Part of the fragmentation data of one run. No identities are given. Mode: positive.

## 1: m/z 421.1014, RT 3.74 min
{"peak_list": {"92.055": 4,"133.083": 4,"149.063": 4,"200.071": 8,"202.070": 5,"222.054": 100,"223.059": 15,"223.130": 4,"224.047": 15,"240.065": 18,"242.067": 6,"246.060": 6,"383.213": 5,"387.245": 4}}

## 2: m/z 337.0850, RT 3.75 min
{"peak_list": {"122.944": 21,"135.074": 21,"141.108": 21,"142.957": 22,"143.971": 22,"155.141": 27,"163.075": 25,"224.168": 21,"237.057": 48,"247.064": 24,"261.184": 24,"291.102": 22,"335.179": 100,"335.220": 34}}

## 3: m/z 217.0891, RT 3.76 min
{"peak_list": {"91.054": 11,"92.058": 5,"105.035": 4,"116.000": 4,"122.038": 4,"124.040": 4,"155.015": 78,"156.017": 16,"157.010": 7,"183.103": 5,"200.073": 100,"201.074": 11,"202.067": 7,"204.080": 4}}

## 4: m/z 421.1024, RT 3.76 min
{"peak_list": {"105.071": 7,"153.090": 8,"186.118": 7,"213.116": 9,"222.055": 100,"223.056": 14,"223.099": 12,"224.053": 7,"224.105": 7,"237.063": 7,"274.036": 9,"292.178": 7,"419.151": 9,"419.228": 11}}

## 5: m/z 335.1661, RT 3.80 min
{"peak_list": {"105.031": 41,"111.041": 19,"139.113": 19,"149.057": 100,"150.060": 74,"191.144": 20,"195.081": 25,"238.003": 19,"259.088": 20,"271.020": 29,"298.104": 23,"300.178": 20,"324.108": 20,"333.165": 56}}

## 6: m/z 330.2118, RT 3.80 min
{"peak_list": {"105.032": 33,"127.072": 5,"148.115": 5,"149.058": 100,"150.063": 8,"163.116": 7,"169.120": 6,"175.113": 5,"179.098": 5,"209.116": 20,"277.180": 6,"278.172": 6,"295.189": 23,"296.195": 13}}

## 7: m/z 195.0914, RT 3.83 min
{"peak_list": {"105.033": 100,"106.036": 12,"123.042": 26,"124.047": 4,"133.100": 4,"135.116": 4,"136.118": 2,"177.089": 7,"178.087": 2,"193.159": 3}}

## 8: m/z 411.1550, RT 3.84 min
{"peak_list": {"105.031": 9,"149.095": 10,"152.044": 6,"195.140": 6,"217.081": 100,"218.085": 24,"219.087": 11,"246.144": 6,"256.055": 6,"312.112": 6,"347.110": 8,"351.131": 8,"409.258": 11,"411.160": 27}}

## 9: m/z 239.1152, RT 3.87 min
{"peak_list": {"103.031": 4,"105.033": 52,"109.097": 4,"123.040": 3,"150.126": 4,"163.074": 100,"164.077": 23,"165.078": 4,"175.105": 4,"179.066": 4,"199.042": 4,"218.105": 4,"223.095": 4,"223.202": 4}}

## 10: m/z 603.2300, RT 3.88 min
{"peak_list": {"131.087": 5,"193.120": 6,"261.109": 29,"262.111": 10,"293.165": 6,"299.164": 6,"305.089": 6,"351.221": 6,"365.134": 100,"366.135": 39,"367.145": 10,"466.928": 6,"488.000": 6,"506.984": 6}}

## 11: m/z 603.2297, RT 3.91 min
{"peak_list": {"107.061": 8,"110.070": 8,"207.063": 8,"209.089": 8,"221.152": 9,"249.156": 9,"254.144": 8,"261.110": 25,"261.158": 8,"280.145": 8,"292.178": 9,"365.135": 100,"366.136": 26,"367.135": 9}}

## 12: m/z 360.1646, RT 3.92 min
{"peak_list": {"105.032": 37,"106.035": 9,"107.047": 3,"133.009": 3,"153.090": 3,"163.074": 100,"164.077": 15,"176.059": 3,"214.092": 3,"277.076": 3,"289.212": 3,"298.042": 3,"307.201": 3,"323.184": 3}}

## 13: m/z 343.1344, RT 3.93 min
{"peak_list": {"105.032": 65,"106.035": 5,"109.062": 5,"133.101": 5,"137.059": 5,"146.073": 6,"161.061": 5,"163.074": 100,"164.076": 16,"200.067": 6,"209.109": 10,"229.143": 5,"293.073": 5,"309.205": 7}}

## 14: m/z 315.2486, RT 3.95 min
{"peak_list": {"95.086": 7,"105.032": 24,"148.980": 7,"149.058": 100,"149.099": 7,"150.062": 11,"177.089": 30,"178.092": 7,"212.199": 34,"213.203": 22,"236.117": 6,"246.119": 6,"249.120": 6,"288.054": 6}}

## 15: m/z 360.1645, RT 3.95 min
{"peak_list": {"103.057": 4,"105.032": 35,"106.038": 6,"121.088": 5,"163.075": 100,"164.076": 22,"167.075": 5,"178.994": 4,"193.133": 5,"245.134": 4,"248.997": 4,"313.095": 5,"321.106": 7,"358.128": 4}}

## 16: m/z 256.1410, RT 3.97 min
{"peak_list": {"105.032": 27,"106.036": 3,"123.041": 2,"163.074": 100,"164.077": 13,"239.128": 3}}

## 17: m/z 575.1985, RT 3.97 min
{"peak_list": {"91.054": 3,"193.980": 3,"209.170": 4,"249.164": 5,"261.109": 38,"335.181": 4,"336.176": 5,"337.103": 100,"337.194": 4,"338.107": 29,"340.069": 4,"358.082": 4,"365.139": 7,"366.137": 4}}

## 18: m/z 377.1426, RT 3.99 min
{"peak_list": {"105.032": 12,"107.086": 5,"149.058": 12,"179.003": 6,"229.080": 5,"258.099": 100,"259.104": 9,"278.085": 8,"279.164": 6,"295.082": 5,"313.092": 15,"314.089": 5,"315.116": 5,"375.174": 8}}

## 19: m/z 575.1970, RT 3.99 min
{"peak_list": {"108.053": 4,"227.164": 4,"261.107": 31,"262.111": 5,"278.079": 3,"279.181": 3,"337.103": 100,"337.196": 4,"338.106": 26,"339.059": 3,"358.074": 5,"365.133": 6,"419.774": 3,"438.758": 4}}

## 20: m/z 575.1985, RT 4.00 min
{"peak_list": {"123.081": 5,"137.092": 5,"149.055": 7,"218.078": 4,"261.107": 34,"262.111": 5,"263.121": 5,"337.102": 100,"337.194": 5,"338.105": 12,"339.110": 6,"389.693": 4,"405.065": 4,"573.243": 4}}

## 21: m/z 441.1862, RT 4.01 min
{"peak_list": {"121.102": 63,"128.062": 63,"173.124": 59,"225.161": 56,"239.124": 78,"249.035": 61,"251.050": 59,"258.095": 61,"325.172": 56,"379.268": 66,"424.139": 61,"424.194": 100,"438.137": 63,"439.230": 93}}

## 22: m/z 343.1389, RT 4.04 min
{"peak_list": {"105.032": 34,"124.071": 6,"149.058": 5,"160.988": 6,"163.074": 100,"164.077": 18,"165.083": 5,"171.140": 6,"197.012": 8,"215.027": 5,"216.107": 6,"226.121": 6,"309.204": 7,"323.079": 15}}

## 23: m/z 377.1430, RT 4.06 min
{"peak_list": {"105.033": 5,"160.991": 5,"179.001": 7,"197.010": 12,"197.080": 3,"215.022": 9,"257.097": 3,"258.100": 100,"259.104": 4,"260.100": 3,"277.076": 8,"295.083": 6,"313.093": 5}}

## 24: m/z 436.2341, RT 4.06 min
{"peak_list": {"111.079": 16,"125.093": 11,"213.110": 36,"227.125": 36,"228.130": 10,"231.121": 18,"245.136": 23,"246.138": 15,"268.131": 8,"319.146": 8,"383.202": 31,"401.215": 100,"402.218": 29,"419.232": 9}}

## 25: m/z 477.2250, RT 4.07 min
{"peak_list": {"105.032": 35,"106.038": 3,"117.090": 19,"123.042": 4,"163.074": 100,"164.077": 7,"239.126": 85,"240.129": 17,"241.128": 3,"245.140": 3,"275.143": 3,"399.245": 2,"445.236": 4,"475.234": 2}}

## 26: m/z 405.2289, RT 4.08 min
{"peak_list": {"163.078": 12,"171.100": 19,"189.111": 22,"217.142": 53,"227.126": 14,"228.128": 13,"241.155": 15,"245.135": 70,"246.142": 10,"313.198": 9,"369.222": 32,"387.234": 100,"388.238": 10,"390.136": 9}}

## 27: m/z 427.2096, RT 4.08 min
{"peak_list": {"111.116": 58,"149.092": 100,"153.020": 60,"163.146": 58,"170.121": 60,"195.101": 70,"218.096": 60,"261.097": 58,"268.114": 73,"310.103": 60,"325.290": 58,"355.178": 73,"359.244": 60,"379.036": 65}}

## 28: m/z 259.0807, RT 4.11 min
{"peak_list": {"89.058": 30,"105.033": 71,"113.059": 32,"127.112": 34,"159.138": 56,"164.077": 43,"181.117": 30,"197.150": 35,"199.164": 100,"211.132": 33,"219.206": 30,"223.134": 49,"228.124": 35,"257.250": 89}}

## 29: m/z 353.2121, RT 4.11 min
{"peak_list": {"106.064": 47,"109.020": 47,"113.008": 49,"123.110": 45,"142.059": 43,"143.080": 47,"166.087": 47,"239.154": 47,"260.102": 53,"277.145": 47,"327.042": 45,"337.223": 45,"337.285": 49,"351.210": 100}}

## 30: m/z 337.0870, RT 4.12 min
{"peak_list": {"106.038": 34,"109.031": 31,"109.095": 32,"141.087": 35,"145.097": 31,"191.183": 32,"218.084": 32,"223.098": 37,"245.066": 34,"291.186": 34,"313.198": 32,"319.109": 32,"335.182": 59,"335.222": 100}}

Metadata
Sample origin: Homo sapiens
Acquired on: maXis
This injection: material: skin swab
Title: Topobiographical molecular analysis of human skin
